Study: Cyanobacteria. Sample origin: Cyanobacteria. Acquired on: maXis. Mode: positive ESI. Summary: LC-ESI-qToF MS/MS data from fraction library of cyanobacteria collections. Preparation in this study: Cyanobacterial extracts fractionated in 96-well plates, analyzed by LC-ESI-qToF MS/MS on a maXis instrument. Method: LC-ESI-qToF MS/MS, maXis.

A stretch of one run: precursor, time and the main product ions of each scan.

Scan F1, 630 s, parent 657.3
144.9 [3]; 216.6 [3]; 227.0 [4]; 252.6 [3]; 252.9 [5]; 311.3 [3]; 329.3 [3]; 430.9 [3]; 456.8 [4]; 469.2 [4]; 539.3 [3]; 540.2 [8]; 543.6 [3]; 585.3 [8]; 586.3 [3]; 627.7 [3]; 657.3 [100]; 657.4 [5]

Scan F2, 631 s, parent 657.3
147.0 [3]; 211.1 [3]; 226.9 [6]; 246.9 [3]; 388.9 [3]; 458.7 [3]; 524.8 [5]; 539.2 [7]; 540.2 [3]; 585.3 [6]; 585.3 [3]; 586.3 [3]; 589.5 [3]; 591.5 [3]; 628.3 [3]; 633.8 [3]; 655.5 [3]; 657.3 [100]

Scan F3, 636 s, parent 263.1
61.5 [5]; 88.0 [6]; 96.9 [6]; 132.0 [8]; 138.2 [8]; 146.1 [6]; 155.0 [8]; 162.0 [7]; 206.4 [7]; 207.3 [8]; 210.9 [6]; 239.8 [8]; 242.9 [7]; 252.9 [6]; 261.1 [100]; 263.1 [88]; 263.2 [19]; 263.2 [6]

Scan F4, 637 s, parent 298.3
84.9 [3]; 130.4 [4]; 143.1 [4]; 145.1 [4]; 146.2 [5]; 154.2 [4]; 184.9 [18]; 185.9 [6]; 212.7 [4]; 226.9 [4]; 237.1 [3]; 252.9 [4]; 273.2 [4]; 279.2 [4]; 296.0 [5]; 298.3 [100]; 298.4 [5]; 298.4 [4]

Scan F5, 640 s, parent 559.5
80.2 [20]; 216.9 [25]; 227.0 [33]; 417.3 [21]; 420.9 [21]; 433.2 [47]; 434.2 [51]; 435.3 [81]; 447.2 [88]; 460.3 [21]; 462.2 [21]; 474.2 [36]; 517.3 [29]; 520.3 [23]; 535.3 [100]; 536.3 [23]; 559.4 [52]; 559.5 [25]

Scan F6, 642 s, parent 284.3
71.0 [8]; 78.0 [6]; 117.3 [5]; 120.8 [8]; 138.1 [6]; 140.6 [6]; 151.7 [8]; 171.0 [6]; 179.3 [6]; 196.5 [7]; 220.2 [8]; 245.9 [5]; 264.0 [7]; 268.3 [6]; 284.3 [100]

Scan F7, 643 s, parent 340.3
68.5 [6]; 114.1 [4]; 149.1 [4]; 163.2 [4]; 200.9 [5]; 233.4 [6]; 251.1 [5]; 281.2 [5]; 296.4 [4]; 299.3 [6]; 301.1 [4]; 303.3 [11]; 338.3 [17]; 340.2 [5]; 340.2 [4]; 340.4 [100]

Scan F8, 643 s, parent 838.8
67.0 [10]; 71.4 [11]; 159.0 [12]; 227.0 [100]; 354.8 [9]; 362.9 [15]; 430.9 [27]; 480.5 [17]; 495.6 [13]; 498.9 [18]; 503.3 [10]; 566.9 [32]; 634.9 [20]; 702.9 [27]; 703.9 [14]; 770.8 [10]; 770.8 [16]; 838.5 [10]

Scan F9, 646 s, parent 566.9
91.0 [10]; 135.1 [10]; 159.0 [52]; 227.0 [100]; 253.1 [10]; 294.9 [18]; 342.1 [10]; 362.9 [48]; 419.2 [10]; 430.9 [37]; 431.9 [11]; 434.3 [14]; 498.9 [16]; 563.3 [19]; 563.9 [11]; 564.3 [47]; 565.3 [16]; 566.6 [13]

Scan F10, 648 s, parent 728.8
91.0 [9]; 184.9 [8]; 201.0 [9]; 227.0 [25]; 252.9 [20]; 253.8 [12]; 255.1 [10]; 299.9 [9]; 320.9 [14]; 352.9 [10]; 388.9 [9]; 592.8 [14]; 600.8 [9]; 658.1 [9]; 660.8 [10]; 685.4 [100]; 686.4 [39]; 687.4 [30]

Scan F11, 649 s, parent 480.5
134.5 [4]; 135.9 [3]; 159.0 [3]; 226.9 [3]; 243.9 [3]; 342.8 [3]; 344.1 [3]; 371.2 [3]; 384.8 [3]; 413.2 [3]; 437.3 [3]; 440.0 [4]; 441.3 [6]; 464.5 [4]; 477.3 [3]; 478.4 [4]; 478.5 [3]; 480.6 [100]

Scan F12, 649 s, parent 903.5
57.5 [10]; 159.0 [11]; 227.0 [100]; 294.9 [13]; 362.9 [30]; 409.5 [16]; 430.9 [27]; 480.6 [11]; 498.9 [14]; 519.3 [11]; 566.9 [15]; 575.3 [14]; 591.3 [11]; 634.9 [15]; 702.9 [19]; 770.8 [29]; 903.6 [13]; 903.7 [11]

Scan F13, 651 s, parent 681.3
159.0 [29]; 174.9 [22]; 201.0 [14]; 227.0 [43]; 228.0 [20]; 229.0 [16]; 320.9 [14]; 362.9 [16]; 379.9 [20]; 430.9 [19]; 593.3 [23]; 649.3 [16]; 663.5 [16]; 664.5 [34]; 678.3 [14]; 678.4 [20]; 681.3 [100]; 681.4 [21]

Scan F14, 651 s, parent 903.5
118.3 [11]; 227.0 [100]; 228.9 [11]; 353.1 [12]; 362.9 [19]; 430.9 [19]; 431.0 [11]; 498.9 [16]; 520.2 [14]; 566.9 [13]; 634.9 [26]; 636.9 [13]; 661.3 [30]; 702.9 [21]; 770.9 [20]; 838.8 [12]; 901.6 [20]; 903.6 [12]

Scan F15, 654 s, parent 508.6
186.9 [8]; 218.9 [8]; 226.9 [8]; 266.3 [7]; 270.3 [8]; 288.9 [8]; 373.1 [8]; 374.9 [8]; 389.2 [7]; 437.0 [7]; 439.2 [9]; 486.8 [8]; 492.5 [7]; 492.6 [9]; 497.9 [7]; 505.3 [9]; 508.6 [100]; 508.7 [7]

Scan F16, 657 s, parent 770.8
46.3 [8]; 111.3 [8]; 159.0 [45]; 218.9 [8]; 219.1 [8]; 227.0 [100]; 362.8 [9]; 362.9 [23]; 363.9 [13]; 430.9 [24]; 498.9 [40]; 499.9 [12]; 500.9 [8]; 566.9 [18]; 634.9 [18]; 635.3 [8]; 702.9 [9]; 703.9 [8]

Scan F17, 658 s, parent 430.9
58.2 [6]; 88.1 [6]; 143.1 [6]; 159.0 [17]; 161.0 [7]; 182.9 [9]; 184.9 [12]; 227.0 [100]; 227.1 [7]; 227.2 [7]; 229.0 [7]; 250.9 [6]; 252.9 [6]; 294.9 [9]; 311.3 [6]; 388.8 [6]; 428.7 [6]; 429.3 [10]

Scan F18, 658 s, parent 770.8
159.0 [10]; 173.1 [6]; 227.0 [100]; 228.0 [6]; 244.0 [6]; 316.2 [6]; 362.9 [17]; 364.9 [8]; 430.9 [43]; 498.9 [37]; 499.9 [6]; 500.9 [7]; 566.9 [28]; 567.9 [8]; 585.3 [6]; 626.9 [6]; 634.9 [20]; 702.9 [17]

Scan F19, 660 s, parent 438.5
159.0 [3]; 214.3 [6]; 242.3 [2]; 243.3 [3]; 250.2 [4]; 252.9 [3]; 281.6 [3]; 301.2 [3]; 301.2 [3]; 320.9 [2]; 321.9 [3]; 371.2 [3]; 380.7 [3]; 392.1 [3]; 411.6 [3]; 429.8 [4]; 438.3 [3]; 438.5 [100]

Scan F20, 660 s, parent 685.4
201.0 [5]; 226.9 [17]; 243.9 [5]; 244.9 [6]; 264.1 [5]; 267.1 [5]; 283.1 [6]; 318.8 [6]; 459.9 [5]; 495.6 [5]; 548.4 [6]; 611.8 [5]; 669.7 [5]; 669.9 [6]; 679.4 [6]; 685.4 [5]; 685.4 [100]; 685.6 [6]

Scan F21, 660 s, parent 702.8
132.1 [12]; 159.0 [33]; 225.0 [10]; 225.1 [10]; 227.0 [96]; 269.9 [10]; 270.0 [10]; 362.9 [27]; 363.3 [9]; 363.9 [12]; 369.0 [10]; 430.9 [100]; 446.9 [10]; 498.9 [29]; 500.9 [11]; 509.2 [10]; 566.9 [21]; 701.3 [13]

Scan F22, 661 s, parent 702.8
55.7 [10]; 159.0 [37]; 226.6 [9]; 227.0 [100]; 227.0 [19]; 294.9 [18]; 354.4 [10]; 362.9 [22]; 430.9 [10]; 430.9 [77]; 431.9 [12]; 438.5 [9]; 498.9 [15]; 566.9 [26]; 613.8 [10]; 634.9 [29]; 699.0 [9]; 701.3 [11]

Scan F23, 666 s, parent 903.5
58.8 [12]; 159.0 [17]; 227.0 [100]; 362.9 [37]; 430.9 [23]; 519.2 [13]; 520.2 [27]; 538.3 [14]; 539.3 [14]; 566.9 [13]; 567.9 [16]; 575.3 [16]; 606.3 [20]; 702.9 [13]; 771.8 [15]; 803.8 [12]; 886.6 [17]; 903.6 [46]

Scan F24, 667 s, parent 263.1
55.3 [7]; 65.3 [5]; 93.5 [6]; 129.0 [6]; 130.0 [5]; 130.0 [6]; 164.1 [6]; 193.1 [5]; 204.5 [5]; 242.9 [8]; 245.9 [5]; 248.1 [8]; 249.1 [6]; 251.7 [6]; 260.2 [7]; 261.1 [100]; 263.1 [95]; 263.2 [24]

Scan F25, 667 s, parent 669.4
68.0 [11]; 138.3 [9]; 155.3 [9]; 159.0 [18]; 227.0 [100]; 229.4 [10]; 285.3 [9]; 362.9 [43]; 420.8 [10]; 430.9 [25]; 431.9 [10]; 472.8 [10]; 530.2 [9]; 566.9 [9]; 567.9 [12]; 635.0 [10]; 640.9 [9]; 669.5 [87]

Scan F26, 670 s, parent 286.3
119.0 [4]; 123.5 [4]; 130.2 [4]; 145.5 [5]; 148.9 [6]; 167.9 [4]; 182.6 [4]; 185.0 [4]; 200.9 [4]; 216.9 [4]; 217.1 [4]; 220.1 [4]; 223.6 [4]; 263.9 [4]; 284.3 [11]; 284.3 [10]; 286.0 [4]; 286.3 [100]

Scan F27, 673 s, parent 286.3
112.1 [6]; 114.5 [7]; 138.0 [7]; 187.1 [6]; 203.1 [7]; 204.9 [6]; 227.1 [6]; 231.8 [8]; 249.9 [5]; 268.3 [5]; 284.3 [14]; 284.3 [6]; 286.3 [100]

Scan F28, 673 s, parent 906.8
159.0 [13]; 227.0 [100]; 227.9 [13]; 294.9 [14]; 362.9 [41]; 430.9 [21]; 498.9 [15]; 533.2 [11]; 539.3 [14]; 566.9 [25]; 573.2 [14]; 575.3 [14]; 634.9 [35]; 702.8 [24]; 703.3 [16]; 770.8 [18]; 903.5 [26]; 904.6 [25]

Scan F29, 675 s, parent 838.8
52.9 [9]; 62.4 [7]; 75.0 [8]; 126.4 [9]; 159.0 [24]; 178.1 [8]; 227.0 [100]; 294.9 [13]; 362.9 [19]; 430.9 [22]; 498.9 [12]; 566.9 [32]; 634.9 [8]; 634.9 [8]; 670.0 [8]; 702.9 [21]; 770.9 [12]; 838.5 [11]

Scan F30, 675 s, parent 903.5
184.8 [13]; 227.0 [100]; 294.9 [16]; 362.9 [40]; 430.9 [20]; 498.9 [15]; 520.2 [16]; 521.2 [45]; 548.3 [13]; 566.9 [17]; 606.3 [24]; 607.3 [16]; 634.9 [28]; 661.3 [23]; 702.9 [18]; 770.8 [33]; 901.5 [13]; 903.6 [72]

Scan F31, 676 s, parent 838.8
95.1 [7]; 159.0 [22]; 226.2 [7]; 227.0 [100]; 294.9 [9]; 362.9 [41]; 430.9 [71]; 498.9 [35]; 566.9 [67]; 567.9 [16]; 634.9 [33]; 635.9 [9]; 702.9 [70]; 703.9 [11]; 704.9 [7]; 770.8 [21]; 836.6 [8]; 838.6 [7]

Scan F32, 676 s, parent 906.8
159.0 [19]; 227.0 [100]; 362.9 [16]; 430.9 [21]; 431.9 [12]; 498.9 [11]; 520.2 [12]; 538.3 [15]; 547.3 [17]; 566.9 [26]; 575.3 [11]; 606.3 [17]; 634.9 [14]; 702.9 [13]; 770.8 [14]; 838.8 [12]; 903.6 [24]; 904.6 [18]

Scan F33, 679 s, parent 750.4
159.0 [4]; 227.0 [6]; 295.0 [3]; 315.1 [3]; 367.2 [3]; 431.0 [3]; 507.3 [4]; 628.9 [3]; 650.5 [3]; 693.4 [6]; 709.5 [100]; 710.5 [44]; 711.5 [43]; 712.5 [19]; 713.5 [8]; 746.9 [3]; 747.9 [3]; 750.6 [3]

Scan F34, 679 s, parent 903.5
227.0 [100]; 295.0 [11]; 363.0 [13]; 431.0 [17]; 492.3 [11]; 493.3 [11]; 499.0 [13]; 520.3 [16]; 538.3 [14]; 567.0 [18]; 606.4 [20]; 607.4 [14]; 635.0 [11]; 635.4 [12]; 661.4 [11]; 703.0 [17]; 770.9 [23]; 903.7 [28]

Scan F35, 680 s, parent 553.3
117.1 [5]; 144.0 [5]; 159.0 [5]; 216.9 [5]; 227.0 [7]; 254.3 [6]; 344.3 [5]; 431.0 [6]; 441.3 [13]; 456.4 [5]; 495.7 [5]; 497.3 [100]; 498.3 [37]; 499.3 [10]; 550.7 [15]; 551.1 [5]; 551.7 [6]; 553.4 [8]

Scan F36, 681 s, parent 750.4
227.0 [5]; 362.9 [5]; 695.3 [5]; 709.4 [100]; 710.4 [52]; 711.4 [71]; 712.4 [25]; 713.4 [6]; 746.8 [3]; 747.9 [2]

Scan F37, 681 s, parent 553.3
227.0 [8]; 268.3 [5]; 311.3 [6]; 352.8 [5]; 352.9 [7]; 418.8 [5]; 419.0 [6]; 441.2 [17]; 442.2 [5]; 465.5 [5]; 497.3 [100]; 498.3 [43]; 499.3 [12]; 550.6 [10]; 550.7 [7]; 551.3 [5]; 551.6 [7]; 553.4 [6]

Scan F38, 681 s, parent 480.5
184.9 [8]; 191.6 [8]; 226.3 [7]; 226.9 [9]; 242.3 [7]; 242.3 [18]; 257.3 [7]; 286.1 [7]; 407.3 [9]; 411.1 [7]; 442.3 [8]; 478.5 [6]; 480.3 [5]; 480.6 [100]; 480.8 [9]

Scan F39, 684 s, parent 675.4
159.0 [9]; 199.0 [7]; 227.0 [7]; 230.9 [9]; 352.3 [11]; 419.2 [8]; 472.9 [7]; 473.9 [9]; 475.0 [9]; 484.2 [10]; 515.4 [7]; 521.2 [8]; 540.9 [10]; 640.9 [8]; 646.7 [9]; 675.4 [100]; 675.6 [8]; 675.6 [8]

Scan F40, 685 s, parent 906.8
159.0 [11]; 227.0 [100]; 362.9 [11]; 430.9 [29]; 460.2 [11]; 498.9 [14]; 520.2 [15]; 521.2 [24]; 626.3 [12]; 634.9 [14]; 661.3 [11]; 702.9 [21]; 770.8 [28]; 838.8 [23]; 860.7 [10]; 886.5 [12]; 903.6 [26]; 904.6 [14]

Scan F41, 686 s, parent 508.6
114.1 [6]; 158.2 [7]; 159.0 [10]; 200.4 [7]; 200.6 [6]; 216.9 [6]; 233.1 [6]; 269.3 [7]; 270.3 [8]; 271.3 [6]; 336.8 [8]; 338.4 [6]; 394.2 [9]; 416.7 [7]; 439.2 [7]; 467.4 [7]; 506.6 [12]; 508.6 [100]

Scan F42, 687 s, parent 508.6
113.0 [8]; 180.2 [7]; 184.9 [8]; 227.0 [11]; 239.1 [7]; 256.3 [11]; 259.8 [6]; 376.9 [7]; 409.3 [8]; 420.1 [6]; 420.3 [7]; 430.9 [6]; 464.5 [6]; 481.0 [6]; 505.4 [7]; 506.5 [13]; 508.5 [7]; 508.6 [100]

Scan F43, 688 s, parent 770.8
159.0 [33]; 197.6 [8]; 227.0 [100]; 228.0 [11]; 229.0 [10]; 298.9 [9]; 345.2 [11]; 360.9 [12]; 362.9 [32]; 417.0 [58]; 430.9 [27]; 473.1 [34]; 474.1 [9]; 498.9 [46]; 566.9 [23]; 634.9 [28]; 702.9 [18]; 770.9 [15]

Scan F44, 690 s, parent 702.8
159.0 [57]; 227.0 [84]; 289.1 [25]; 294.9 [14]; 345.2 [27]; 346.2 [12]; 362.9 [35]; 401.2 [20]; 404.2 [10]; 417.2 [12]; 430.9 [100]; 431.9 [10]; 498.9 [48]; 499.9 [14]; 566.9 [14]; 699.5 [17]; 700.0 [12]; 702.9 [11]

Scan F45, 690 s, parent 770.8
147.1 [13]; 159.0 [38]; 227.0 [100]; 228.0 [17]; 229.0 [16]; 360.9 [10]; 362.9 [35]; 417.0 [23]; 430.9 [26]; 473.1 [23]; 473.1 [9]; 474.1 [11]; 498.9 [40]; 499.9 [11]; 566.9 [24]; 634.9 [18]; 636.9 [10]; 702.9 [13]

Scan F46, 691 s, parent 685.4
166.9 [8]; 174.9 [8]; 227.0 [11]; 243.2 [7]; 310.9 [7]; 344.8 [7]; 371.2 [7]; 383.1 [7]; 457.8 [7]; 480.9 [7]; 496.8 [8]; 510.4 [7]; 524.6 [8]; 564.1 [8]; 621.5 [7]; 628.0 [7]; 682.4 [11]; 685.4 [100]

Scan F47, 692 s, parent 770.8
108.5 [9]; 147.1 [8]; 159.0 [33]; 227.0 [100]; 228.0 [10]; 311.9 [13]; 345.2 [12]; 362.9 [15]; 430.9 [36]; 431.9 [9]; 473.1 [15]; 498.9 [31]; 499.9 [9]; 566.9 [22]; 634.9 [23]; 655.8 [9]; 702.9 [10]; 770.7 [10]

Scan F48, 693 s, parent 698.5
188.1 [11]; 226.9 [10]; 227.0 [100]; 228.0 [13]; 294.9 [15]; 306.9 [11]; 362.9 [33]; 430.9 [57]; 431.9 [11]; 469.4 [11]; 498.9 [30]; 566.9 [40]; 634.9 [19]; 696.6 [10]; 698.4 [12]; 698.5 [72]; 698.6 [14]; 698.8 [11]

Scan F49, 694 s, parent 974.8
89.2 [9]; 159.0 [10]; 227.0 [100]; 228.0 [9]; 253.2 [11]; 294.9 [32]; 362.9 [54]; 363.9 [9]; 430.9 [28]; 438.5 [18]; 498.9 [13]; 566.9 [21]; 619.1 [22]; 702.8 [38]; 770.8 [24]; 796.8 [10]; 838.8 [20]; 906.8 [18]

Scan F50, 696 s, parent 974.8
191.1 [8]; 227.0 [100]; 247.9 [8]; 294.9 [8]; 313.2 [8]; 362.9 [61]; 430.9 [15]; 494.6 [9]; 498.9 [19]; 526.3 [8]; 538.3 [8]; 566.9 [13]; 634.9 [11]; 702.9 [24]; 770.8 [24]; 838.8 [13]; 840.8 [8]; 906.8 [11]

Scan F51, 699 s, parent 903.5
159.0 [13]; 227.0 [100]; 294.9 [15]; 362.9 [48]; 430.9 [11]; 498.9 [14]; 515.2 [11]; 520.3 [11]; 566.9 [14]; 575.3 [19]; 577.3 [12]; 634.9 [29]; 661.3 [14]; 662.3 [17]; 702.9 [12]; 770.8 [23]; 901.6 [17]; 903.6 [40]

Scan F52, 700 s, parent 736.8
141.0 [9]; 159.0 [21]; 188.4 [10]; 227.0 [100]; 362.9 [33]; 363.9 [11]; 428.9 [11]; 430.9 [38]; 431.9 [19]; 463.9 [10]; 498.9 [19]; 505.4 [9]; 566.9 [22]; 691.8 [12]; 702.9 [14]; 732.8 [13]; 733.8 [9]; 736.5 [11]

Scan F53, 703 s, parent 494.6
91.0 [1]; 158.9 [1]; 159.0 [3]; 165.2 [1]; 179.8 [1]; 199.1 [1]; 227.0 [18]; 263.8 [1]; 270.3 [1]; 294.9 [2]; 362.9 [4]; 417.3 [1]; 431.7 [1]; 472.5 [1]; 484.0 [1]; 492.5 [4]; 494.5 [2]; 494.6 [100]

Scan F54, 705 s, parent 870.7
73.9 [11]; 159.0 [18]; 222.1 [11]; 226.9 [100]; 229.0 [10]; 294.9 [11]; 362.9 [11]; 363.9 [10]; 430.9 [21]; 447.9 [10]; 465.2 [11]; 498.9 [17]; 540.8 [10]; 566.9 [38]; 634.9 [11]; 699.5 [10]; 736.8 [10]; 832.3 [12]

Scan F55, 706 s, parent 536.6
226.9 [8]; 263.2 [6]; 271.3 [7]; 280.9 [6]; 283.8 [6]; 284.3 [17]; 297.0 [8]; 336.8 [7]; 340.3 [8]; 379.8 [6]; 406.3 [6]; 471.8 [8]; 482.5 [6]; 493.6 [7]; 494.5 [8]; 533.8 [8]; 534.5 [7]; 536.6 [100]

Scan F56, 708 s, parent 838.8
227.0 [100]; 228.0 [17]; 229.0 [10]; 235.1 [8]; 294.9 [9]; 362.9 [21]; 363.0 [7]; 363.9 [8]; 430.9 [23]; 431.9 [12]; 498.9 [7]; 532.4 [7]; 566.9 [21]; 567.9 [11]; 603.0 [8]; 634.9 [10]; 702.9 [44]; 770.8 [15]

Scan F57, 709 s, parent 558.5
159.0 [6]; 177.6 [9]; 216.9 [10]; 227.0 [8]; 269.1 [8]; 270.3 [6]; 294.9 [7]; 424.9 [8]; 446.8 [9]; 483.4 [8]; 494.1 [7]; 521.8 [7]; 537.8 [6]; 555.3 [6]; 555.8 [11]; 556.5 [6]; 558.2 [8]; 558.6 [100]

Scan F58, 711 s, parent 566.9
150.3 [10]; 159.0 [71]; 161.0 [11]; 210.3 [9]; 227.0 [100]; 228.0 [10]; 268.3 [10]; 270.9 [10]; 294.9 [39]; 320.9 [10]; 362.9 [65]; 363.7 [11]; 430.9 [56]; 431.0 [10]; 520.6 [15]; 530.5 [24]; 566.6 [16]; 566.7 [13]

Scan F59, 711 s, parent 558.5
159.0 [17]; 216.9 [10]; 226.9 [17]; 302.3 [8]; 330.9 [9]; 354.9 [21]; 355.4 [8]; 356.9 [8]; 362.9 [9]; 466.3 [8]; 490.0 [8]; 510.5 [8]; 516.5 [8]; 556.5 [8]; 556.6 [13]; 556.6 [8]; 558.6 [100]; 558.7 [9]

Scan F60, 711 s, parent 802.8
45.2 [11]; 124.4 [11]; 132.6 [11]; 159.0 [45]; 182.0 [10]; 197.1 [11]; 227.0 [100]; 294.9 [10]; 348.2 [12]; 362.9 [26]; 363.9 [10]; 430.9 [44]; 433.0 [10]; 498.9 [19]; 499.4 [11]; 566.9 [22]; 634.9 [13]; 802.5 [12]

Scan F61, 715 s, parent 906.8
159.0 [17]; 227.0 [100]; 294.9 [13]; 362.9 [17]; 430.9 [17]; 498.9 [14]; 520.2 [8]; 566.9 [24]; 575.3 [7]; 575.3 [7]; 576.3 [10]; 634.9 [14]; 662.3 [7]; 702.9 [15]; 770.9 [22]; 771.8 [9]; 903.6 [9]; 904.6 [20]

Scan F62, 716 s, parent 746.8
200.9 [5]; 201.0 [5]; 227.0 [20]; 311.0 [5]; 339.1 [5]; 431.9 [10]; 549.4 [9]; 643.5 [5]; 654.3 [6]; 693.3 [6]; 693.4 [10]; 695.4 [5]; 709.4 [100]; 710.4 [30]; 711.4 [14]; 719.9 [5]; 743.6 [5]; 746.8 [15]

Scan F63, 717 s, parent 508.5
141.7 [4]; 147.2 [4]; 166.9 [3]; 227.0 [9]; 236.1 [3]; 256.3 [15]; 256.3 [3]; 257.3 [3]; 284.3 [5]; 285.3 [4]; 344.2 [4]; 437.7 [3]; 439.8 [4]; 442.8 [3]; 506.5 [5]; 506.6 [6]; 508.5 [4]; 508.5 [100]

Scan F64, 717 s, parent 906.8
159.0 [20]; 227.0 [100]; 294.9 [18]; 362.9 [36]; 430.9 [19]; 498.9 [11]; 515.2 [11]; 519.2 [10]; 520.2 [11]; 530.8 [10]; 566.9 [24]; 575.3 [20]; 634.9 [41]; 702.9 [20]; 770.8 [19]; 771.8 [12]; 903.6 [16]; 904.6 [14]

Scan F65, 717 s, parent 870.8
159.0 [13]; 174.9 [12]; 224.2 [11]; 227.0 [100]; 326.3 [10]; 349.3 [9]; 362.9 [13]; 430.9 [19]; 498.9 [12]; 566.9 [23]; 566.9 [13]; 634.9 [20]; 784.8 [11]; 831.3 [11]; 838.8 [13]; 867.6 [15]; 867.6 [14]; 867.8 [10]

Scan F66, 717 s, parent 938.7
155.0 [10]; 219.1 [10]; 227.0 [100]; 228.0 [11]; 299.0 [10]; 362.9 [23]; 407.2 [10]; 430.9 [17]; 498.9 [11]; 499.2 [10]; 531.1 [10]; 634.9 [15]; 659.3 [16]; 701.0 [13]; 702.9 [13]; 770.8 [18]; 935.5 [13]; 935.7 [10]

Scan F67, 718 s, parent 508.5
61.3 [6]; 95.1 [4]; 254.3 [5]; 256.3 [6]; 268.3 [6]; 285.3 [7]; 308.5 [5]; 354.4 [4]; 382.3 [5]; 430.9 [5]; 453.8 [5]; 491.5 [4]; 503.7 [4]; 505.4 [5]; 505.8 [5]; 508.3 [4]; 508.4 [4]; 508.5 [100]

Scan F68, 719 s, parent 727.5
159.0 [9]; 178.8 [8]; 227.0 [16]; 320.9 [11]; 362.9 [9]; 420.8 [7]; 439.1 [8]; 568.5 [7]; 590.8 [7]; 593.8 [8]; 684.4 [7]; 685.4 [100]; 685.5 [9]; 686.4 [34]; 687.2 [7]; 687.4 [6]; 725.5 [9]; 727.5 [23]

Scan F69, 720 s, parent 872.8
61.4 [13]; 94.4 [10]; 159.0 [30]; 194.9 [11]; 227.0 [100]; 337.2 [12]; 362.9 [40]; 394.2 [12]; 399.0 [10]; 430.9 [21]; 433.1 [12]; 498.9 [16]; 566.9 [23]; 567.0 [11]; 702.9 [45]; 703.9 [11]; 869.7 [13]; 870.7 [13]

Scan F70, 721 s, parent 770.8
58.1 [6]; 64.8 [6]; 111.1 [6]; 159.0 [29]; 227.0 [100]; 228.0 [7]; 333.0 [6]; 362.9 [23]; 430.9 [37]; 498.9 [39]; 499.9 [6]; 500.9 [6]; 566.9 [31]; 634.9 [20]; 635.9 [6]; 636.9 [6]; 702.9 [7]; 770.9 [6]

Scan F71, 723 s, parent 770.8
50.4 [7]; 159.0 [23]; 175.0 [7]; 227.0 [100]; 228.0 [6]; 281.6 [7]; 294.9 [15]; 362.9 [25]; 363.9 [7]; 425.1 [6]; 430.9 [18]; 473.3 [6]; 498.9 [37]; 566.9 [32]; 567.9 [8]; 634.9 [11]; 702.9 [8]; 770.9 [8]

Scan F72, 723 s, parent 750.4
216.9 [9]; 227.0 [7]; 483.0 [6]; 515.9 [7]; 654.3 [6]; 693.4 [10]; 696.4 [7]; 709.4 [100]; 710.4 [52]; 710.5 [8]; 711.4 [75]; 711.5 [7]; 712.4 [20]; 713.4 [7]; 746.8 [21]; 747.9 [11]; 748.9 [9]; 750.5 [6]

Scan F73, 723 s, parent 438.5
70.3 [6]; 124.4 [5]; 166.7 [5]; 185.9 [6]; 208.8 [5]; 226.9 [6]; 254.8 [6]; 255.5 [5]; 285.3 [7]; 301.2 [8]; 305.8 [6]; 322.9 [5]; 371.2 [6]; 387.2 [5]; 396.1 [5]; 438.2 [6]; 438.5 [100]; 438.6 [5]

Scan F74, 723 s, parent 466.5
91.0 [8]; 159.0 [8]; 162.9 [6]; 214.2 [6]; 227.0 [7]; 242.3 [7]; 246.8 [7]; 255.1 [7]; 333.0 [6]; 371.8 [6]; 386.8 [6]; 404.5 [6]; 430.9 [7]; 432.0 [8]; 463.8 [9]; 464.5 [11]; 466.3 [7]; 466.5 [100]
